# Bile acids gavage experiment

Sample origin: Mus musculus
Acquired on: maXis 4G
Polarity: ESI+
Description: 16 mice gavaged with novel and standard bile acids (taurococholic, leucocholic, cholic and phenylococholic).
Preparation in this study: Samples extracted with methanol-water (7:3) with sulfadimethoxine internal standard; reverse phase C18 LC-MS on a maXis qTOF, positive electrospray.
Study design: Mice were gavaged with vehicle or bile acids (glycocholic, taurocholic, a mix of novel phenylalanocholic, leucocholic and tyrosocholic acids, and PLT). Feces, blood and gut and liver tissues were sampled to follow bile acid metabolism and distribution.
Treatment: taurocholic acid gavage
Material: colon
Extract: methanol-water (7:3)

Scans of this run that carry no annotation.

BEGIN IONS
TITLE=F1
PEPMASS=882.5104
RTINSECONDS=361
104.1111 105
184.0741 146
450.2937 37
468.3057 999
469.3094 231
470.3137 38
490.2874 111
491.2957 22
END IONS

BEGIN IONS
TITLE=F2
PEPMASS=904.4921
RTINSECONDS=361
104.1110 132
119.0921 22
184.0737 45
415.2151 31
431.2166 159
432.2234 28
437.1899 46
438.1903 44
462.2647 23
468.3060 132
490.2882 999
491.2892 263
492.2997 51
493.2921 22
END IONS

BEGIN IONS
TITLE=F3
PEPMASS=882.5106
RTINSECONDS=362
104.1109 85
184.0748 200
437.1945 29
450.2927 49
468.3065 999
469.3099 252
470.3146 47
490.2910 155
491.2950 40
END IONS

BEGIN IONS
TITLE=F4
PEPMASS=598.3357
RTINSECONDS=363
126.0252 194
159.1184 95
162.0569 999
163.0578 110
180.1027 78
190.0510 446
199.1512 77
208.0613 741
209.0641 81
213.1645 89
227.1421 213
319.2399 146
337.2514 452
338.2533 99
355.2618 405
356.2646 79
462.2638 503
463.2676 161
END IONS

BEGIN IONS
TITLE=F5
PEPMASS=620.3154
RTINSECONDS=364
148.0072 717
209.0636 129
230.0415 999
231.0402 122
393.9763 122
395.2542 225
396.2534 176
413.2575 370
477.9972 166
484.2489 584
485.2547 169
502.2608 672
503.2603 182
520.2618 621
538.2795 171
540.0065 689
558.0109 141
620.3112 400
END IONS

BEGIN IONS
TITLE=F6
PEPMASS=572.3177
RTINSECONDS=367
95.0673 71
119.0898 107
122.0670 103
140.0741 253
142.9450 72
158.0851 365
176.0940 280
189.1300 74
201.1727 79
220.0361 145
237.2154 68
255.1159 76
294.0690 108
299.2564 999
300.2596 170
301.2621 81
500.2739 108
572.3160 69
END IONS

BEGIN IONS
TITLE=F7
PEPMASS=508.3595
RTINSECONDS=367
104.1104 200
107.0917 117
111.0501 78
123.0462 254
125.0029 167
149.0961 120
151.0776 100
165.0903 113
177.1294 72
184.0748 999
185.0760 88
205.1166 83
215.9552 83
229.1615 76
347.2526 146
348.2619 129
506.2748 78
506.3166 104
END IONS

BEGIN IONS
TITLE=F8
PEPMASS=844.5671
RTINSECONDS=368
184.0742 28
216.0611 61
281.2669 24
311.2563 615
312.2612 134
391.2215 84
392.2229 34
410.2682 28
415.3227 28
434.2645 238
435.2618 58
452.2158 34
452.2746 999
453.2781 175
454.2889 41
454.3160 42
462.2809 25
474.2540 26
END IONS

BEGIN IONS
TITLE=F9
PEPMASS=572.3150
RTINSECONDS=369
122.0639 95
135.0809 124
140.0737 350
158.0841 948
159.0885 88
176.0918 269
178.1286 77
190.1549 74
220.0345 260
230.1597 72
258.1140 142
294.0691 101
299.2576 999
300.2608 143
311.2494 98
455.3481 67
476.2388 70
518.2733 185
END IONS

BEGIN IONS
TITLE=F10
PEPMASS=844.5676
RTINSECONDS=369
104.1112 24
216.0659 27
280.2624 29
311.2567 487
312.2618 115
357.2737 28
391.2215 61
434.2643 193
435.2668 44
452.2059 20
452.2751 999
453.2794 204
454.2790 47
454.3154 34
516.3091 38
END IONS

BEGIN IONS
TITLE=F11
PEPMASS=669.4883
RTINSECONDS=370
104.1086 99
143.0750 70
184.0739 251
203.0708 117
214.1635 69
215.1380 79
227.1302 69
234.1546 75
238.2607 66
253.2488 70
255.2055 109
357.2832 89
411.1968 99
429.2058 87
431.2055 128
432.2025 71
494.3323 93
669.4919 999
END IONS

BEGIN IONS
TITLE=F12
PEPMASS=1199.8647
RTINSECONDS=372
357.2774 42
375.2864 26
410.3256 89
411.3273 53
415.2793 790
416.2824 203
417.2875 24
433.2901 139
434.2953 41
785.5904 63
786.5931 81
787.5966 33
807.5730 999
808.5771 530
809.5783 138
810.5800 23
END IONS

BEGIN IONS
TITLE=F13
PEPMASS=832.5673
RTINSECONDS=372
216.0630 30
268.2653 42
299.2560 737
300.2594 137
379.2208 56
422.2636 262
423.2682 81
440.2743 999
441.2770 221
442.2819 44
END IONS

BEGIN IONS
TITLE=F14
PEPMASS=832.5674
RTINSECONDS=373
216.0624 49
299.2555 716
300.2595 164
379.2231 79
422.2635 271
423.2608 57
424.2751 23
437.1920 49
438.2882 31
438.3551 21
440.2737 999
441.2784 313
442.2757 36
516.3083 25
END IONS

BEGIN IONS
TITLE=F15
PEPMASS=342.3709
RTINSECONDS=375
97.0679 14
107.0908 11
135.0816 13
155.0587 11
174.0770 10
184.2074 152
185.2128 18
186.2209 248
187.2249 24
188.2337 10
200.1908 17
201.1624 10
202.2168 176
203.2205 41
213.1482 15
322.2650 13
340.3687 13
342.3703 999
END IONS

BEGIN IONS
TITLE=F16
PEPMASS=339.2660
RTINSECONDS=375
95.0880 155
105.0753 171
145.1063 200
150.1020 154
157.1052 165
159.1191 299
171.1149 189
175.1113 202
181.1073 264
184.2077 412
185.1409 179
186.2229 999
196.1206 165
200.2026 225
202.2161 651
211.1500 163
263.1876 146
321.2547 185
END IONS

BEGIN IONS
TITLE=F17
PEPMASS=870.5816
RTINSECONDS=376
104.1110 77
149.0965 56
184.0762 138
306.2752 231
307.2819 70
337.2710 999
338.2736 216
339.2631 54
357.2791 104
478.2917 312
479.2344 44
479.2910 80
480.2957 54
480.3447 165
481.3330 125
482.3213 780
483.3275 92
494.3187 89
END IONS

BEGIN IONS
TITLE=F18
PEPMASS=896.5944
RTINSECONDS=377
104.1110 82
361.2712 136
362.2767 32
445.2311 113
502.2936 55
502.3223 57
504.3046 999
505.3085 242
506.3107 46
END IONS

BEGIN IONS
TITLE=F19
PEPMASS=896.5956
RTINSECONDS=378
104.1112 75
361.2712 96
362.2720 39
445.2299 116
446.2351 23
482.3147 21
502.2962 44
504.3032 999
505.3074 284
506.3118 36
END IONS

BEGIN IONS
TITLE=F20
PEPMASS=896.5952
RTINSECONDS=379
104.1111 163
184.0738 34
192.0674 20
357.2755 29
361.2684 76
445.2305 116
446.2372 25
482.3210 27
500.2661 22
502.2879 36
502.3208 76
503.3267 26
504.3053 999
505.2528 43
505.3050 216
506.3039 29
END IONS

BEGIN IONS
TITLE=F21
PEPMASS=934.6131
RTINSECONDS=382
104.1115 96
184.0743 22
483.2455 114
484.2502 26
520.3420 50
542.3187 999
543.3229 292
544.3335 67
END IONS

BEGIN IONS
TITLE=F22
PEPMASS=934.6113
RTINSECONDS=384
104.1109 138
184.0726 28
483.2458 93
484.2521 20
520.3370 37
542.3192 999
543.3232 292
544.3369 262
545.3416 71
END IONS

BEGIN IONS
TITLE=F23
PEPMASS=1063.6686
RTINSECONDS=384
104.1115 196
184.0757 149
192.0687 44
482.3262 75
494.3197 64
502.3315 55
520.3375 999
521.3398 288
522.3432 100
534.3492 57
542.3194 486
543.3189 130
544.3395 776
545.3428 292
566.3166 56
568.3407 56
1061.6685 53
1063.6710 222
END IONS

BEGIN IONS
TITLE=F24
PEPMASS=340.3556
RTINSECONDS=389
136.1249 26
147.0731 28
173.1017 33
184.2005 69
186.2201 248
187.2293 49
198.1863 34
199.1870 37
200.2007 476
201.2054 37
202.2159 36
211.0978 25
215.1004 29
228.9842 25
235.1204 26
321.2550 25
340.3549 999
END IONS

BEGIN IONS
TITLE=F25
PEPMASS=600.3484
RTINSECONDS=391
106.0689 131
122.0633 448
124.0777 97
126.0240 57
134.0600 84
140.0744 185
152.0735 321
153.0765 69
170.0815 135
188.0918 999
206.1007 121
220.0373 438
266.2815 75
276.0627 376
337.2560 71
464.2645 60
516.3062 427
517.3099 110
END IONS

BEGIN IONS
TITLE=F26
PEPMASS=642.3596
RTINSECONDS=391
95.0913 61
97.1074 39
106.0710 47
122.0652 140
124.0781 61
140.0712 82
152.0727 183
184.0722 51
188.0923 422
220.0387 75
276.0617 60
294.0759 93
339.2893 999
340.2915 258
341.2956 60
540.3096 125
542.2499 113
558.3202 93
END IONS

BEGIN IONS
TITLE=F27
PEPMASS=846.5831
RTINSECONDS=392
184.0738 38
198.0549 25
216.0624 38
282.2787 40
313.2715 540
314.2748 103
393.2397 97
436.2789 252
437.2821 61
438.2876 23
454.2898 999
455.2942 233
456.2974 37
476.2805 26
518.3177 29
END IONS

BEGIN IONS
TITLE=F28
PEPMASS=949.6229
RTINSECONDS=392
184.0732 787
185.0776 45
313.2720 36
436.2782 22
454.2920 87
455.2898 23
476.2689 26
478.3252 25
494.3172 64
495.3283 22
496.3362 999
497.3398 228
498.2578 50
498.3403 50
518.3176 54
END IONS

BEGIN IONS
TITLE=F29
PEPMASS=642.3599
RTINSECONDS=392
106.0667 50
140.0742 190
147.1166 44
152.0723 166
184.0764 75
188.0920 349
206.1016 191
220.0421 87
276.0617 70
294.0750 59
313.2684 41
339.2326 62
339.2886 999
340.2904 201
540.3140 106
542.3143 39
558.3088 165
559.3247 62
END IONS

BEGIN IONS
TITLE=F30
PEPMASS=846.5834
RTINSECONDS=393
104.1107 96
184.0756 69
216.0703 30
282.2791 50
313.2705 624
314.2758 150
315.2766 42
393.2389 53
436.2778 381
437.2856 99
454.2902 999
455.2904 225
456.2995 73
459.2368 41
497.3330 41
518.3223 177
519.3187 33
807.9901 36
END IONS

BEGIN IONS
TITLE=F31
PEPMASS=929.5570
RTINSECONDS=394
104.1110 135
184.0714 149
185.0876 66
225.1397 64
313.2749 109
338.9733 63
415.2098 94
433.2285 121
436.2720 140
454.2868 280
459.2466 137
476.2682 654
477.2628 150
496.3346 999
497.3395 306
518.3185 268
519.3248 135
520.3270 96
END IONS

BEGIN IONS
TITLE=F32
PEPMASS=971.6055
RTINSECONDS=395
104.1118 163
184.0736 146
459.2538 39
478.3273 63
496.3356 999
497.3361 132
518.3184 291
519.3232 90
520.3492 32
END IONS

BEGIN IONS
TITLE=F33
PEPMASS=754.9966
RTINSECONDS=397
104.1107 219
184.0737 98
459.2461 133
460.2461 24
478.3280 22
496.3372 922
497.3416 238
498.3363 42
518.3198 999
519.3221 309
520.3318 58
599.4446 29
END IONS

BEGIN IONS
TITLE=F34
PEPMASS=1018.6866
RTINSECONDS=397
104.1121 165
184.0745 478
459.2452 58
478.3289 33
496.3383 999
497.3411 263
498.3451 48
518.3187 412
519.3235 320
520.3302 140
521.3348 41
522.3530 527
523.3572 164
524.3562 38
1014.6572 98
1015.6637 71
1016.6731 36
1018.6934 145
END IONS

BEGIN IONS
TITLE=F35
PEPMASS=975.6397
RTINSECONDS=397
104.1113 48
184.0752 116
478.3362 26
496.3380 999
497.3415 222
498.3493 51
518.3240 146
519.3262 51
522.3510 36
END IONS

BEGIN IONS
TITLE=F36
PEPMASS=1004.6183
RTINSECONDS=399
104.1102 94
184.0736 226
185.0755 22
478.3226 26
496.3363 999
497.3427 253
498.3416 39
518.3189 144
519.3235 58
522.3516 140
523.3545 76
544.3400 45
END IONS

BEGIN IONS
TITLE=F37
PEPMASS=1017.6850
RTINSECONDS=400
104.1104 239
184.0740 658
185.0757 53
459.2451 58
478.3238 41
496.3368 999
497.3403 305
498.3436 61
518.3192 676
519.3246 200
520.3293 80
522.3496 626
523.3563 205
524.3631 39
544.3308 56
1013.6462 64
1014.6579 45
1017.6905 268
END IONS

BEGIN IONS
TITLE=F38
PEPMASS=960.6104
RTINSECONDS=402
184.0741 70
308.2928 24
339.2873 299
340.2890 62
419.2543 38
438.2915 21
462.2946 159
463.3001 40
480.3055 999
481.3095 270
482.3166 58
482.3540 30
496.3345 64
518.3187 30
522.3524 257
523.3563 69
END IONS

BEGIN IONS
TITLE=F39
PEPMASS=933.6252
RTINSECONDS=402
104.1111 43
184.0737 120
478.3269 38
480.3105 26
496.3376 999
497.3415 266
498.3417 48
544.3347 24
END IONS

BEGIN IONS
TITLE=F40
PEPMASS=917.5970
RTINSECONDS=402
216.0628 51
266.2817 41
284.2918 26
308.2957 34
339.2884 521
340.2925 119
419.2498 47
420.2856 30
438.2958 527
439.2991 124
440.3046 21
462.2946 219
463.3001 46
480.3063 999
481.3102 218
482.3133 42
482.3589 41
522.3529 39
END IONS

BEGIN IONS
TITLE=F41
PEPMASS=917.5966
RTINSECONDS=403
104.1102 35
216.0628 49
266.2838 33
308.2941 29
339.2871 450
340.2895 96
419.2541 63
420.2839 35
438.2942 556
439.2993 117
462.2957 186
463.2972 59
480.3054 999
481.3097 256
482.3139 48
482.3576 158
522.3520 112
544.3351 38
END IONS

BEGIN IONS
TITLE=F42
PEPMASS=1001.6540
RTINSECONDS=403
104.1113 64
184.0752 67
482.3577 102
496.3361 21
504.3399 23
518.3239 24
522.3524 999
523.3564 290
524.3591 48
544.3339 46
END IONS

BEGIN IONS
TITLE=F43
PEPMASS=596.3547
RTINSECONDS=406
104.1116 266
122.0632 418
140.0741 358
158.0840 753
176.0915 399
184.0750 999
185.0804 93
202.0263 159
220.0376 509
227.1402 100
276.0623 460
337.2500 183
339.2870 95
462.2618 429
463.2684 141
524.3122 86
542.3243 263
543.3271 148
END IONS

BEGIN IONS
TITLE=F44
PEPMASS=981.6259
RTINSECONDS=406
104.1116 248
105.1157 51
184.0737 81
480.3429 138
481.3529 49
482.3568 84
485.2591 81
486.2613 61
496.3357 173
497.3439 88
502.3248 209
503.3311 87
518.3218 110
522.3492 561
523.3508 135
544.3325 999
545.3373 260
546.3408 70
END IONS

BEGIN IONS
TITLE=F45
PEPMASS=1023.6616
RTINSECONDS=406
104.1109 273
184.0730 92
480.3496 87
485.2573 84
486.2697 58
496.3387 262
497.3383 139
498.3419 113
502.3245 180
503.3362 55
518.3289 48
522.3545 394
523.3581 214
524.3597 140
544.3331 999
545.3385 341
546.3420 55
1019.6945 66
END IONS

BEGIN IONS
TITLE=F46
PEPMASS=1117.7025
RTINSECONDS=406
104.1100 40
184.0735 31
480.3396 42
496.3371 41
518.3073 28
522.3533 999
523.3572 242
524.3659 61
544.3340 114
545.3363 21
596.3551 26
END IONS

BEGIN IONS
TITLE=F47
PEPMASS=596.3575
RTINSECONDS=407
95.0895 106
104.1106 126
122.0637 491
140.0727 397
158.0825 869
176.0936 441
184.0744 999
185.0769 62
202.0261 79
208.0610 124
220.0370 659
276.0604 349
337.2494 74
339.2909 151
462.2644 252
463.2575 78
542.3223 298
543.3205 143
END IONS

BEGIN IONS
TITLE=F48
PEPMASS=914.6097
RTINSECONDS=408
104.1103 220
184.0760 101
339.2886 64
438.2948 125
480.3407 840
481.3461 302
482.3436 65
485.2658 172
486.2666 80
496.3310 46
502.3244 97
503.3268 97
522.3557 255
523.3564 99
544.3371 999
545.3440 349
546.3482 110
618.3542 97
END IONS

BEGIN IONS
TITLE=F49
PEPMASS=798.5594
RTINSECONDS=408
104.1105 226
105.1172 28
184.0771 28
355.2599 70
373.2649 30
443.2503 355
444.2578 85
445.2551 37
502.3231 999
503.3253 229
504.3358 132
522.3580 23
END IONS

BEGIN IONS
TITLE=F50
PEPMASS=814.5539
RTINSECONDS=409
86.1031 25
104.1112 407
140.0725 28
184.0745 242
313.2622 33
329.2104 25
439.2912 29
459.2445 338
460.2482 103
461.2539 39
485.2624 99
486.2764 31
502.3230 43
518.3191 999
519.3221 301
520.3239 34
544.3321 207
545.3389 58
END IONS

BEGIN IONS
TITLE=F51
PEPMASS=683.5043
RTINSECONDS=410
104.1073 43
131.0753 22
135.0851 18
168.0708 26
179.1070 21
184.0717 17
204.0865 70
205.1467 23
206.1214 17
226.0657 19
243.1170 19
250.1315 17
269.1264 20
292.1567 18
414.0964 18
680.4773 22
681.4958 17
683.5061 999
END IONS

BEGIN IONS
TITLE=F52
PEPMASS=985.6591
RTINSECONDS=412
104.1117 91
184.0744 100
464.3101 87
465.3138 21
496.3331 30
504.3492 27
508.3779 27
518.3173 47
519.3264 21
522.3537 999
523.3537 277
524.3552 55
544.3410 38
END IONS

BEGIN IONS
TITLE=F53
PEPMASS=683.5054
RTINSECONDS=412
86.0980 27
117.0550 27
148.0042 26
159.1187 30
162.1347 34
206.0942 28
214.0633 31
255.1746 38
318.1208 26
323.2147 33
365.1612 28
365.3042 31
373.1777 27
425.2400 26
531.0774 34
595.3720 28
680.4605 31
683.5040 999
END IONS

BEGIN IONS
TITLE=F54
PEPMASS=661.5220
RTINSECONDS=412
81.0759 53
95.0865 49
109.1059 56
121.0699 61
123.1134 48
139.1109 52
147.1189 52
161.1350 81
173.1117 48
177.1351 48
179.1435 57
187.1498 63
243.2082 189
261.2212 377
279.2303 999
280.2315 218
297.2432 164
367.2958 48
END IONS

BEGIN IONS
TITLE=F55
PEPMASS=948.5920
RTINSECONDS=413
173.0223 55
292.3028 78
310.3074 98
313.2709 42
443.2526 37
446.3015 63
464.3107 999
465.3137 231
466.3199 60
480.3393 40
486.2927 218
487.2906 48
508.3763 43
510.3565 68
518.3217 47
522.3529 71
530.3627 33
532.3337 32
END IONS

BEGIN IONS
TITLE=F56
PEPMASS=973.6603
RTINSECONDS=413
104.1099 121
184.0740 88
313.2701 37
464.3170 57
465.3178 20
486.2959 47
492.3431 34
496.3365 22
506.3610 45
507.2684 58
508.2714 32
508.3710 267
509.3791 64
510.3534 999
511.3566 309
512.3622 57
532.3305 43
544.3300 37
END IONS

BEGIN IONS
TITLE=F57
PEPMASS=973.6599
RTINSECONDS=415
104.1105 143
184.0753 128
313.2752 107
314.2767 76
464.3136 122
486.2990 77
506.3592 165
507.2697 52
507.3648 78
508.2711 62
508.3714 194
509.3825 50
510.3551 999
511.3543 277
532.3292 75
544.3364 118
548.3730 114
570.3485 64
END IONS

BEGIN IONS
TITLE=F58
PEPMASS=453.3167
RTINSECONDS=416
93.0745 56
115.0438 267
119.0880 111
123.0472 99
137.0613 73
155.0103 94
175.1079 57
210.1366 71
216.0645 68
216.1872 60
261.2297 55
280.2974 232
281.3040 63
282.2837 52
313.2662 60
331.0622 52
361.2777 145
453.3120 999
END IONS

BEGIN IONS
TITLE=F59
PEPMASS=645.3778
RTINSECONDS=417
122.0670 80
140.0730 140
152.0724 179
170.0795 136
188.0925 461
189.0935 41
206.1032 141
220.0358 183
294.0695 50
341.3021 999
342.3042 193
348.2112 41
526.2644 44
542.3242 154
560.3353 257
561.3322 90
590.3517 46
608.3420 45
END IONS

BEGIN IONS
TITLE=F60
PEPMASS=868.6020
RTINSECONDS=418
104.1105 464
123.1231 32
184.0704 34
313.2680 51
438.2979 36
464.3195 40
485.2609 33
493.2876 44
508.2582 35
511.2793 141
512.2798 73
528.3354 37
544.3178 46
545.3384 39
546.3379 43
570.3491 999
571.3531 248
572.3621 110
END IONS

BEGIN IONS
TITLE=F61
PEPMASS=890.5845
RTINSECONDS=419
104.1094 358
105.1133 64
165.0551 57
313.2742 124
507.2582 118
511.2776 494
511.3580 59
512.2921 112
518.3167 999
519.3161 204
520.3269 56
530.3511 63
544.3353 169
548.3602 58
570.3488 740
571.2727 57
571.3511 225
594.3517 57
END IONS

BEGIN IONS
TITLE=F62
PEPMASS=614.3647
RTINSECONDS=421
122.0627 129
140.0736 189
148.0087 37
158.0822 495
176.0923 235
220.0383 172
276.0627 37
294.0728 75
317.2068 122
337.2503 130
341.3028 999
342.3064 203
462.2651 272
463.2680 90
480.2775 33
542.3162 58
560.3343 80
561.3293 32
END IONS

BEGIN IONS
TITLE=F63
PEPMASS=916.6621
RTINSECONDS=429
216.0613 47
310.3039 52
313.2781 20
341.3020 459
342.3055 114
464.3133 263
465.3166 61
482.3228 999
483.3263 261
484.3262 45
546.3503 35
547.3544 20
596.3765 41
END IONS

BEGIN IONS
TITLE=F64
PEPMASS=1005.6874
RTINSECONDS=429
184.0737 711
185.0773 63
311.3078 22
341.2985 153
464.3094 56
482.3234 342
483.3166 79
504.3056 26
505.3079 29
522.3536 148
523.3578 31
524.3677 999
525.3716 324
526.2874 160
526.3788 81
527.2938 47
546.3545 60
570.3519 22
END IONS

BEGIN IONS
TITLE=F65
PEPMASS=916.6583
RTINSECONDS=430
184.0699 50
216.0615 62
310.3189 36
341.3015 650
342.3014 136
421.2745 59
422.2745 27
464.3109 386
465.3193 26
471.2325 26
481.3512 27
482.3214 999
483.3253 306
484.3282 50
485.3256 28
504.3095 52
505.3041 30
596.3556 26
END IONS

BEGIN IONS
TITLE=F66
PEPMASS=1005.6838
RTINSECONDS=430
184.0747 765
341.3004 190
421.2698 67
464.3101 207
465.3213 53
482.2666 52
482.3210 698
483.3244 106
504.2995 80
522.3483 205
523.3488 97
524.3690 999
525.3722 272
526.2899 315
527.2850 55
546.3594 41
574.3853 42
596.3799 80
END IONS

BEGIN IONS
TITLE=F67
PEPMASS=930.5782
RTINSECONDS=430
184.0737 340
216.0646 52
341.3018 999
342.3100 124
421.2624 54
464.3096 279
465.3084 87
482.3226 778
483.3225 294
484.3326 75
496.3387 53
508.3287 50
522.3478 75
524.3019 50
524.3673 296
525.3815 75
526.2828 90
526.3739 53
END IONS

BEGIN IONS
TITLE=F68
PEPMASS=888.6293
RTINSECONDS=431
216.0625 63
310.3149 24
311.3085 24
341.3029 683
342.3058 146
421.2665 39
461.2652 22
464.3127 217
465.3162 57
479.3323 22
482.3208 999
483.3247 278
484.3266 40
504.2978 30
546.3486 34
END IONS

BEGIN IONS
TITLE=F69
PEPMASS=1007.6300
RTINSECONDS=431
104.1119 35
184.0744 107
341.3041 60
482.3228 130
483.3264 30
524.3693 999
525.3732 279
526.2921 38
526.3779 69
546.3478 80
547.3518 33
END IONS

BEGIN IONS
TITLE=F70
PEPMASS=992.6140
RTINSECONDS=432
104.1110 235
184.0735 88
216.0644 86
339.2874 85
341.3023 433
342.3092 90
421.2730 112
464.3115 122
465.3102 99
482.3199 745
483.3233 210
487.2448 75
504.3077 113
524.3688 404
525.3702 228
544.3417 86
546.3527 999
547.3547 374
END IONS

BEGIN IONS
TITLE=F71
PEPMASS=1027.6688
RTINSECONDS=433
104.1106 105
487.2793 47
488.2760 20
506.3737 26
524.3670 133
525.3719 71
546.3504 999
547.3571 264
548.3612 60
END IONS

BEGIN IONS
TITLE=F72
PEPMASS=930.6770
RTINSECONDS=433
104.1090 120
105.1158 38
107.0583 22
184.0718 132
317.0174 24
341.2953 43
482.3266 28
487.2646 20
506.3457 23
524.2545 28
524.3688 999
525.3710 312
526.3174 28
526.3821 54
546.2209 22
546.3475 236
547.3530 63
554.3470 21
END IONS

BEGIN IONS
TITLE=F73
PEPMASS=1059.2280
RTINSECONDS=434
104.1128 33
487.2843 23
512.2360 23
524.3684 735
525.3214 27
525.3682 313
526.3674 64
528.3445 23
546.3472 999
547.2910 39
547.3553 367
548.2911 46
548.3488 62
562.3238 23
1047.7274 349
1048.7407 160
1049.7561 102
1050.7285 28
END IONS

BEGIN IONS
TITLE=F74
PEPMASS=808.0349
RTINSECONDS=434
104.1108 326
117.0960 29
184.0747 220
191.1068 27
263.1834 26
307.2233 31
413.3708 36
487.2716 89
488.2773 28
524.3743 64
525.3640 62
546.3501 999
547.2816 32
547.3564 299
548.3600 93
734.2728 26
804.5425 26
805.5425 51
END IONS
